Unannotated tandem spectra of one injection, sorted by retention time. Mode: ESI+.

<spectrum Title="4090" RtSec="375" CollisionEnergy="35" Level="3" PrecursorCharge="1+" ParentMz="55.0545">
<m_z>50.0927</m_z>
<i>100</i>
</spectrum>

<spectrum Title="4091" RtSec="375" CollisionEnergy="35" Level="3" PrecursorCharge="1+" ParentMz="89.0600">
<m_z>83.9073 80.2313 78.9381 75.3182 70.5476 69.9951 66.7415 61.5821 60.4469 59.0799</m_z>
<i>68 100 78 76 96 71 87 87 83 82</i>
</spectrum>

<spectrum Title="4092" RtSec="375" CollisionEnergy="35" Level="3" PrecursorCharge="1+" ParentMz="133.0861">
<m_z>113.0434 112.2220 109.0872 107.5475 99.2152 95.4116 93.6580 85.4402 79.8767 79.1333 76.8736 76.8643 76.6163 75.4713 70.4933 68.6643 66.6487 64.8633 59.4405</m_z>
<i>93 90 81 76 100 76 77 71 80 86 90 75 78 71 81 87 68 84 80</i>
</spectrum>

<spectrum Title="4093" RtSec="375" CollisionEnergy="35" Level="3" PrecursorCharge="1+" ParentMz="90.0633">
<m_z>87.9461 85.8761 85.3223 84.2229 84.1886 83.8924 83.6425 80.1237 77.9918 74.0371 73.9026 72.0549 69.0714 67.6417 66.3529 63.0254 59.7088 58.5106 57.8568 55.7703 53.0258</m_z>
<i>77 77 75 70 86 82 71 85 100 84 75 83 64 83 71 88 66 82 64 74 78</i>
</spectrum>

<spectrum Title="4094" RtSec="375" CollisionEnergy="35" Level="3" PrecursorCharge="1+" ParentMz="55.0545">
<m_z>53.3225 52.4264</m_z>
<i>100 88</i>
</spectrum>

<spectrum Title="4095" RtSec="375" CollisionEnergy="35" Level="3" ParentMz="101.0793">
<m_z>60.9197 57.9455</m_z>
<i>72 100</i>
</spectrum>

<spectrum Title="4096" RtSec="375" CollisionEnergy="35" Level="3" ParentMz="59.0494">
<m_z>55.3265 55.1406 54.0158 53.7649</m_z>
<i>81 89 94 100</i>
</spectrum>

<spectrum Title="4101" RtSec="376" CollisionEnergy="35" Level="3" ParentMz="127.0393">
<m_z>127.0390 113.1562 109.0283 97.6232 55.0181 53.0388</m_z>
<i>100 3 9 3 4 11</i>
</spectrum>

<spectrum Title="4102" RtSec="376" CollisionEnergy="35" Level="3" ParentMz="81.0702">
<m_z>81.0705 79.0545 53.0389</m_z>
<i>69 71 100</i>
</spectrum>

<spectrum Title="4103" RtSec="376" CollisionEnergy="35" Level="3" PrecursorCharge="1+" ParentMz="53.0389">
<m_z>51.0232 50.3836</m_z>
<i>100 49</i>
</spectrum>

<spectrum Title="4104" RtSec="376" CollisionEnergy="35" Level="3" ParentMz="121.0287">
<m_z>121.0282 113.6093 93.0342 76.3287 69.1944 65.0389</m_z>
<i>41 29 25 23 26 100</i>
</spectrum>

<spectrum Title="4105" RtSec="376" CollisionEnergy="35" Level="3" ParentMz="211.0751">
<m_z>211.0749 178.3012 178.2657 165.0697 148.1757 128.8255 101.9777</m_z>
<i>100 29 35 40 36 16 18</i>
</spectrum>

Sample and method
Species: Homo sapiens
Mass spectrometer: Thermo Fusion Tribrid Orbitrap
Study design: Untargeted metabolomics of human feces was used to find candidate activators of the aryl hydrocarbon receptor produced by gut microbiota. Feces came from people at risk for cardiovascular disease in a crossover feeding trial with defined diets.
Run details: extract: 80% methanol with 0.1% formic acid; material: feces; chromatography: Reversed phase; BEH C18 column (2.1 × 100 mm, 1.7 µm particle size; ); treatment: defined diet
Study: Global profiling for human feces
